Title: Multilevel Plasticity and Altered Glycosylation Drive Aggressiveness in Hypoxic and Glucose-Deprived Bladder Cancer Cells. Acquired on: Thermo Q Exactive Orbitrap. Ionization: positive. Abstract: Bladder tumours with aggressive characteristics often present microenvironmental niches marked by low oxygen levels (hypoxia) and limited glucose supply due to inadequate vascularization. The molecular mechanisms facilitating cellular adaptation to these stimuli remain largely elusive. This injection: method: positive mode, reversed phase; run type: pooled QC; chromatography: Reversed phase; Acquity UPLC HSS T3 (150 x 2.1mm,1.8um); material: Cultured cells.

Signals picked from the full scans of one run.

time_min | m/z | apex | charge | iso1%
1.80 | 136.012 | 2.7e5 | - | -
1.80 | 90.009 | 2.3e5 | - | -
1.80 | 512.476 | 9.6e4 | - | -
1.80 | 99.513 | 9.3e4 | - | -
1.80 | 217.104 | 8.1e4 | - | -
1.80 | 143.085 | 6.8e4 | - | -
1.80 | 160.055 | 6.8e4 | - | -
1.80 | 219.113 | 6.8e4 | - | -
1.80 | 134.097 | 6.5e4 | - | -
1.82 | 98.486 | 6.2e4 | - | -
1.82 | 142.966 | 5.8e4 | - | -
1.82 | 296.965 | 5.3e4 | - | -
1.84 | 330.202 | 2.5e5 | - | -
1.84 | 260.924 | 2.1e5 | - | -
1.84 | 128.144 | 2.1e5 | - | -
1.84 | 204.138 | 5.9e4 | - | -
1.86 | 113.971 | 2.8e5 | - | -
1.86 | 91.028 | 2.8e5 | - | -
1.86 | 136.029 | 2.6e5 | - | -
1.86 | 203.059 | 8.4e4 | - | -
1.86 | 120.031 | 7.5e4 | - | -
1.86 | 249.206 | 6.4e4 | - | -
1.86 | 138.091 | 6.2e4 | - | -
1.88 | 247.129 | 2.6e5 | - | -
1.88 | 113.961 | 1.5e5 | - | -
1.88 | 245.948 | 8.1e4 | - | -
1.88 | 207.985 | 7.3e4 | - | -
1.88 | 274.901 | 6.9e4 | - | -
1.91 | 109.023 | 2.3e5 | - | -
1.91 | 136.017 | 1.8e5 | - | -
1.91 | 239.149 | 1.7e5 | - | -
1.91 | 285.894 | 7.9e4 | - | -
1.91 | 347.817 | 6.9e4 | - | -
1.93 | 621.693 | 3.8e5 | - | -
1.93 | 710.363 | 3.4e5 | - | -
1.93 | 828.086 | 3.3e5 | - | -
1.93 | 709.646 | 3.0e5 | - | -
1.93 | 828.254 | 2.8e5 | - | -
1.93 | 621.819 | 2.4e5 | - | -
1.93 | 621.067 | 2.0e5 | - | -
1.93 | 828.421 | 1.6e5 | - | -
1.93 | 232.928 | 7.6e4 | - | -
1.95 | 593.905 | 2.6e5 | - | -
1.95 | 125.979 | 7.0e4 | - | -
1.97 | 90.009 | 3.3e5 | - | -
1.97 | 618.072 | 2.7e5 | - | -
1.97 | 113.997 | 1.7e5 | - | -
1.97 | 155.002 | 1.2e5 | - | -
1.99 | 617.947 | 3.5e5 | - | -
1.99 | 201.045 | 3.3e5 | - | -
1.99 | 294.993 | 2.9e5 | - | -
1.99 | 706.224 | 2.4e5 | - | -
1.99 | 705.938 | 1.9e5 | - | -
1.99 | 127.047 | 9.2e4 | - | -
2.01 | 117.058 | 3.2e5 | - | -
2.01 | 706.368 | 2.8e5 | - | -
2.01 | 706.511 | 2.2e5 | - | -
2.01 | 549.399 | 1.3e5 | - | -
2.01 | 300.201 | 1.1e5 | - | -
2.01 | 156.138 | 8.0e4 | - | -
2.03 | 242.011 | 3.5e5 | - | -
2.03 | 121.101 | 2.8e5 | - | -
2.03 | 706.081 | 2.5e5 | - | -
2.03 | 135.980 | 2.2e5 | - | -
2.03 | 617.822 | 1.9e5 | 2 | 80
2.03 | 431.427 | 1.4e5 | - | -
2.05 | 136.031 | 2.3e5 | - | -
2.05 | 157.076 | 6.9e4 | - | -
2.08 | 148.112 | 1.5e5 | - | -
2.08 | 130.977 | 1.4e5 | - | -
2.08 | 185.118 | 1.1e5 | - | -
2.08 | 131.086 | 7.6e4 | - | -
2.08 | 117.960 | 7.3e4 | - | -
2.08 | 193.159 | 7.0e4 | - | -
2.08 | 80.025 | 6.4e4 | - | -
2.10 | 111.985 | 3.0e5 | - | -
2.10 | 241.083 | 1.0e5 | - | -
2.10 | 154.997 | 8.2e4 | - | -
2.10 | 232.928 | 8.1e4 | - | -
2.10 | 191.024 | 7.0e4 | - | -
2.12 | 180.102 | 3.9e5 | - | -
2.12 | 123.081 | 3.4e5 | - | -
2.12 | 90.009 | 3.0e5 | - | -
2.12 | 149.096 | 2.4e5 | - | -
2.12 | 102.536 | 2.4e5 | - | -
2.12 | 344.228 | 2.2e5 | - | -
2.12 | 214.040 | 1.6e5 | - | -
2.12 | 206.117 | 1.2e5 | - | -
2.12 | 87.005 | 1.0e5 | - | -
2.12 | 107.050 | 6.8e4 | - | -
2.12 | 153.054 | 6.3e4 | - | -
2.14 | 149.074 | 3.6e5 | - | -
2.14 | 98.516 | 1.3e5 | - | -
2.14 | 125.992 | 6.8e4 | - | -
2.14 | 126.024 | 6.3e4 | - | -
2.14 | 142.003 | 6.2e4 | - | -
2.14 | 127.982 | 5.9e4 | - | -
2.14 | 120.030 | 5.5e4 | - | -
2.16 | 150.128 | 2.0e5 | - | -
2.16 | 299.913 | 1.5e5 | - | -
2.16 | 171.102 | 8.2e4 | - | -
2.16 | 102.064 | 7.0e4 | - | -
2.16 | 234.947 | 6.9e4 | - | -
2.18 | 98.976 | 8.0e4 | - | -
2.18 | 132.537 | 7.9e4 | - | -
2.18 | 181.159 | 6.3e4 | - | -
2.18 | 168.124 | 6.2e4 | - | -
2.20 | 388.254 | 2.2e5 | - | -
2.20 | 155.002 | 1.3e5 | - | -
2.20 | 143.045 | 7.9e4 | - | -
2.20 | 143.030 | 7.8e4 | - | -
2.20 | 116.002 | 7.2e4 | - | -
2.20 | 203.059 | 6.8e4 | - | -
2.22 | 109.023 | 3.4e5 | - | -
2.22 | 90.009 | 3.1e5 | - | -
2.22 | 223.154 | 2.9e5 | - | -
2.22 | 136.016 | 2.8e5 | - | -
2.22 | 113.960 | 2.4e5 | - | -
2.22 | 141.953 | 9.6e4 | - | -
2.22 | 244.947 | 6.8e4 | - | -
2.22 | 176.959 | 5.9e4 | - | -
2.24 | 124.076 | 6.7e4 | - | -
2.24 | 138.063 | 5.2e4 | - | -
2.26 | 230.890 | 3.8e5 | - | -
2.26 | 105.070 | 1.9e5 | - | -
2.26 | 218.139 | 1.9e5 | - | -
2.26 | 190.944 | 1.6e5 | - | -
2.26 | 107.073 | 1.1e5 | - | -
2.26 | 512.475 | 9.4e4 | - | -
2.26 | 98.517 | 6.6e4 | - | -
2.26 | 127.021 | 6.2e4 | - | -
2.26 | 190.123 | 6.1e4 | - | -
2.28 | 223.094 | 2.8e5 | - | -
2.28 | 208.955 | 1.2e5 | - | -
2.28 | 144.175 | 1.0e5 | - | -
2.28 | 138.091 | 9.0e4 | - | -
2.28 | 105.034 | 6.8e4 | - | -
2.31 | 72.938 | 2.7e5 | - | -
2.31 | 125.060 | 2.4e5 | - | -
2.31 | 83.537 | 2.2e5 | - | -
2.31 | 239.068 | 1.5e5 | - | -
2.31 | 99.513 | 8.1e4 | - | -
2.31 | 176.032 | 8.0e4 | - | -
2.33 | 217.107 | 2.9e5 | - | -
2.33 | 107.073 | 9.5e4 | - | -
2.33 | 164.107 | 7.6e4 | - | -
2.35 | 219.113 | 2.6e5 | - | -
2.35 | 130.017 | 8.8e4 | - | -
2.35 | 162.128 | 8.7e4 | - | -
2.35 | 201.112 | 8.6e4 | - | -
2.35 | 199.152 | 7.6e4 | - | -
2.35 | 98.538 | 6.6e4 | - | -
2.35 | 126.024 | 6.6e4 | - | -
2.37 | 172.112 | 3.0e5 | - | -
2.37 | 216.060 | 2.9e5 | - | -
2.37 | 193.144 | 2.6e5 | - | -
2.37 | 171.092 | 8.7e4 | - | -
2.39 | 90.009 | 3.2e5 | - | -
2.39 | 117.091 | 1.0e5 | - | -
2.39 | 154.486 | 7.9e4 | - | -
2.39 | 162.099 | 6.9e4 | - | -
2.39 | 231.099 | 6.2e4 | - | -
2.41 | 211.133 | 3.8e5 | - | -
2.41 | 303.006 | 3.2e5 | - | -
2.41 | 139.123 | 2.4e5 | - | -
2.41 | 113.997 | 1.6e5 | - | -
2.41 | 229.143 | 1.1e5 | - | -
2.41 | 190.123 | 7.7e4 | - | -
2.43 | 251.125 | 2.3e5 | - | -
2.45 | 289.927 | 8.0e4 | - | -
2.45 | 149.953 | 7.4e4 | - | -
2.47 | 135.979 | 2.3e5 | - | -
2.47 | 113.931 | 2.1e5 | - | -
2.47 | 169.086 | 1.9e5 | - | -
2.47 | 105.034 | 8.6e4 | - | -
2.47 | 91.025 | 7.3e4 | - | -
2.47 | 125.991 | 6.8e4 | - | -
2.47 | 84.061 | 5.5e4 | - | -
2.49 | 200.128 | 6.5e4 | - | -
2.51 | 237.170 | 1.1e5 | - | -
2.51 | 74.033 | 7.2e4 | - | -
2.51 | 215.164 | 7.1e4 | - | -
2.51 | 152.071 | 6.9e4 | - | -
2.51 | 162.974 | 6.6e4 | - | -
2.51 | 102.063 | 6.4e4 | - | -
2.51 | 109.076 | 5.9e4 | - | -
2.53 | 223.154 | 1.8e5 | - | -
2.53 | 136.005 | 1.1e5 | - | -
2.53 | 134.060 | 6.4e4 | - | -
2.53 | 119.989 | 5.0e4 | - | -
2.56 | 154.983 | 1.0e5 | - | -
2.56 | 136.038 | 1.0e5 | - | -
2.56 | 83.039 | 9.7e4 | - | -
2.56 | 113.977 | 8.8e4 | - | -
2.56 | 168.124 | 8.0e4 | - | -
2.56 | 141.127 | 6.9e4 | - | -
2.56 | 129.054 | 6.8e4 | - | -
2.56 | 249.185 | 6.6e4 | - | -
2.56 | 172.018 | 6.5e4 | - | -
2.58 | 91.055 | 7.0e4 | - | -
2.58 | 130.043 | 6.5e4 | - | -
2.58 | 181.159 | 6.4e4 | - | -
2.60 | 164.143 | 3.9e5 | - | -
2.62 | 91.028 | 3.4e5 | - | -
2.62 | 113.970 | 2.1e5 | - | -
2.62 | 115.964 | 1.8e5 | - | -
2.62 | 347.032 | 1.6e5 | - | -
2.62 | 181.086 | 1.5e5 | - | -
2.62 | 87.005 | 8.3e4 | - | -
2.62 | 136.084 | 7.6e4 | - | -
2.62 | 190.979 | 7.3e4 | - | -
2.62 | 165.051 | 7.2e4 | - | -
2.62 | 142.004 | 6.6e4 | - | -
2.62 | 288.906 | 5.9e4 | - | -
2.62 | 610.183 | 5.2e4 | - | -
2.64 | 325.222 | 3.0e5 | - | -
2.64 | 347.204 | 2.0e5 | - | -
2.64 | 143.049 | 1.5e5 | - | -
2.66 | 245.948 | 1.1e5 | - | -
2.66 | 224.927 | 8.0e4 | - | -
2.66 | 138.091 | 8.0e4 | - | -
2.66 | 137.000 | 7.0e4 | - | -
2.66 | 80.025 | 6.0e4 | - | -
2.68 | 182.190 | 2.6e5 | - | -
2.68 | 109.065 | 2.0e5 | - | -
2.68 | 251.125 | 1.8e5 | - | -
2.68 | 143.034 | 9.4e4 | - | -
2.68 | 246.170 | 9.4e4 | - | -
2.68 | 125.982 | 6.9e4 | - | -
2.70 | 270.042 | 4.0e5 | - | -
2.70 | 90.009 | 3.9e5 | - | -
2.70 | 153.091 | 3.8e5 | - | -
2.70 | 113.960 | 1.6e5 | - | -
2.70 | 139.075 | 1.3e5 | - | -
2.70 | 176.032 | 7.8e4 | - | -
2.70 | 498.460 | 6.9e4 | - | -
2.70 | 232.968 | 6.7e4 | - | -
2.72 | 193.122 | 1.5e5 | - | -
2.72 | 197.154 | 8.5e4 | - | -
2.72 | 216.123 | 8.3e4 | - | -
2.74 | 193.050 | 2.4e5 | - | -
2.74 | 199.097 | 1.1e5 | - | -
2.74 | 233.011 | 5.7e4 | - | -
2.76 | 256.063 | 2.5e5 | - | -
2.76 | 172.133 | 2.3e5 | - | -
2.76 | 136.012 | 2.0e5 | - | -
2.78 | 154.940 | 1.1e5 | - | -
2.78 | 166.086 | 8.7e4 | - | -
2.78 | 199.180 | 6.4e4 | - | -
2.78 | 89.060 | 6.4e4 | - | -
2.78 | 331.896 | 5.9e4 | - | -
2.81 | 153.139 | 2.5e5 | - | -
2.81 | 194.115 | 1.9e5 | - | -
2.81 | 158.949 | 1.4e5 | - | -
2.81 | 199.029 | 8.5e4 | - | -
2.81 | 190.050 | 6.8e4 | - | -
2.83 | 135.981 | 2.0e5 | - | -
2.83 | 113.932 | 1.8e5 | - | -
2.83 | 265.016 | 1.7e5 | - | -
2.83 | 133.065 | 1.4e5 | - | -
2.83 | 195.102 | 1.1e5 | - | -
2.83 | 152.054 | 1.1e5 | - | -
2.83 | 225.070 | 7.9e4 | - | -
2.83 | 181.159 | 7.7e4 | - | -
2.83 | 125.995 | 7.1e4 | - | -
2.83 | 153.054 | 6.2e4 | - | -
2.85 | 122.536 | 3.9e5 | - | -
2.85 | 147.080 | 3.5e5 | - | -
2.85 | 135.061 | 2.2e5 | - | -
2.85 | 143.551 | 1.9e5 | - | -
2.85 | 283.026 | 1.2e5 | - | -
2.85 | 237.021 | 9.4e4 | - | -
2.85 | 149.060 | 6.9e4 | - | -
2.87 | 308.080 | 3.5e5 | - | -
2.87 | 189.110 | 1.5e5 | - | -
2.87 | 353.116 | 1.2e5 | - | -
2.87 | 423.977 | 1.1e5 | - | -
2.87 | 285.167 | 8.9e4 | - | -
2.87 | 412.984 | 8.9e4 | - | -
2.87 | 138.063 | 8.4e4 | - | -
2.87 | 148.076 | 7.7e4 | - | -
2.89 | 273.167 | 3.9e5 | - | -
2.89 | 136.016 | 2.5e5 | - | -
2.89 | 113.960 | 1.9e5 | - | -
2.89 | 154.983 | 1.3e5 | - | -
2.89 | 155.001 | 1.2e5 | - | -
2.89 | 180.027 | 8.9e4 | - | -
2.89 | 117.091 | 7.8e4 | - | -
2.89 | 146.039 | 7.0e4 | - | -
2.91 | 140.951 | 2.6e5 | - | -
2.91 | 125.964 | 1.9e5 | - | -
2.91 | 154.967 | 1.6e5 | - | -
2.91 | 181.979 | 6.8e4 | - | -
2.93 | 445.120 | 7.7e4 | - | -
2.93 | 83.050 | 7.2e4 | - | -
2.93 | 87.005 | 6.9e4 | - | -
2.95 | 160.987 | 8.8e4 | - | -
2.95 | 127.047 | 8.7e4 | - | -
2.95 | 91.055 | 7.4e4 | - | -
2.95 | 149.941 | 7.0e4 | - | -
2.95 | 101.985 | 6.4e4 | - | -
2.97 | 193.065 | 2.3e5 | - | -
2.97 | 171.102 | 1.4e5 | - | -
2.97 | 156.991 | 9.5e4 | - | -
2.97 | 143.045 | 9.1e4 | - | -
2.97 | 193.159 | 6.8e4 | - | -
2.99 | 108.001 | 8.3e4 | - | -
2.99 | 117.960 | 6.8e4 | - | -
3.01 | 155.002 | 1.2e5 | - | -
3.01 | 209.154 | 1.1e5 | - | -
3.01 | 131.163 | 8.4e4 | - | -
3.01 | 232.928 | 6.9e4 | - | -
3.01 | 195.174 | 6.6e4 | - | -
3.01 | 225.109 | 6.4e4 | - | -
3.03 | 246.946 | 2.9e5 | - | -
3.03 | 136.017 | 2.0e5 | - | -
3.03 | 143.034 | 9.3e4 | - | -
3.03 | 298.925 | 9.1e4 | - | -
3.03 | 240.048 | 9.0e4 | - | -
3.03 | 153.054 | 8.2e4 | - | -
3.03 | 219.972 | 6.9e4 | - | -
3.03 | 178.946 | 6.9e4 | - | -
3.05 | 222.961 | 9.6e4 | - | -
3.05 | 125.979 | 7.7e4 | - | -
3.05 | 149.953 | 6.0e4 | - | -
3.08 | 144.024 | 2.3e5 | - | -
3.08 | 171.035 | 1.7e5 | - | -
3.08 | 185.116 | 1.5e5 | - | -
3.08 | 267.157 | 1.2e5 | - | -
3.08 | 178.159 | 1.1e5 | - | -
3.08 | 227.164 | 1.0e5 | - | -
3.08 | 202.144 | 1.0e5 | - | -
3.08 | 254.047 | 9.5e4 | - | -
3.08 | 162.974 | 7.2e4 | - | -
3.08 | 246.936 | 6.6e4 | - | -
3.10 | 136.016 | 2.2e5 | - | -
3.10 | 147.034 | 1.7e5 | - | -
3.10 | 154.984 | 1.1e5 | - | -
3.10 | 100.015 | 1.1e5 | - | -
3.10 | 110.027 | 8.2e4 | - | -
3.10 | 140.115 | 8.2e4 | - | -
3.10 | 134.097 | 7.5e4 | - | -
3.10 | 130.043 | 7.3e4 | - | -
3.12 | 83.015 | 8.7e4 | - | -
3.12 | 610.183 | 7.5e4 | - | -
3.12 | 168.110 | 6.9e4 | - | -
3.12 | 154.985 | 6.8e4 | - | -
3.14 | 217.107 | 3.7e5 | - | -
3.14 | 113.966 | 3.4e5 | - | -
3.14 | 75.081 | 2.4e5 | - | -
3.14 | 239.089 | 1.2e5 | - | -
3.14 | 143.045 | 8.5e4 | - | -
3.14 | 136.084 | 6.3e4 | - | -
3.16 | 268.085 | 1.8e5 | - | -
3.16 | 189.110 | 6.6e4 | - | -
3.18 | 251.164 | 2.0e5 | - | -
3.18 | 190.159 | 1.2e5 | - | -
3.18 | 215.164 | 7.7e4 | - | -
3.18 | 225.110 | 7.3e4 | - | -
3.20 | 197.117 | 2.7e5 | - | -
3.20 | 309.167 | 9.4e4 | - | -
3.20 | 109.011 | 8.6e4 | - | -
3.22 | 113.996 | 2.0e5 | - | -
3.22 | 158.190 | 1.8e5 | - | -
3.22 | 143.085 | 1.2e5 | - | -
3.22 | 445.120 | 9.0e4 | - | -
3.22 | 176.032 | 8.9e4 | - | -
3.22 | 183.051 | 7.8e4 | - | -
3.22 | 175.112 | 7.1e4 | - | -
3.24 | 163.133 | 3.9e5 | - | -
3.24 | 113.960 | 1.5e5 | - | -
3.24 | 107.071 | 9.7e4 | - | -
3.24 | 537.166 | 8.3e4 | - | -
3.24 | 91.025 | 7.2e4 | - | -
3.24 | 125.994 | 6.7e4 | - | -
3.24 | 149.940 | 6.4e4 | - | -
3.26 | 167.154 | 2.0e5 | - | -
3.26 | 136.038 | 9.6e4 | - | -
3.26 | 89.060 | 9.1e4 | - | -
3.26 | 309.948 | 9.0e4 | - | -
3.26 | 113.977 | 7.8e4 | - | -
3.28 | 183.138 | 8.9e4 | - | -
3.30 | 74.033 | 9.8e4 | - | -
3.30 | 141.953 | 7.2e4 | - | -
3.30 | 169.086 | 6.9e4 | - | -
3.30 | 213.983 | 6.6e4 | - | -
3.30 | 115.958 | 6.2e4 | - | -
3.30 | 164.115 | 6.1e4 | - | -
3.33 | 129.979 | 3.2e5 | - | -
3.33 | 154.940 | 1.3e5 | - | -
3.33 | 209.154 | 6.7e4 | - | -
3.34 | 83.039 | 1.1e5 | - | -
3.34 | 225.148 | 7.3e4 | - | -
3.34 | 149.060 | 6.6e4 | - | -
3.34 | 215.164 | 6.5e4 | - | -
3.34 | 233.967 | 6.2e4 | - | -
3.34 | 247.206 | 6.0e4 | - | -
3.36 | 248.164 | 1.1e5 | - | -
3.36 | 155.001 | 1.0e5 | - | -
3.36 | 249.939 | 8.0e4 | - | -
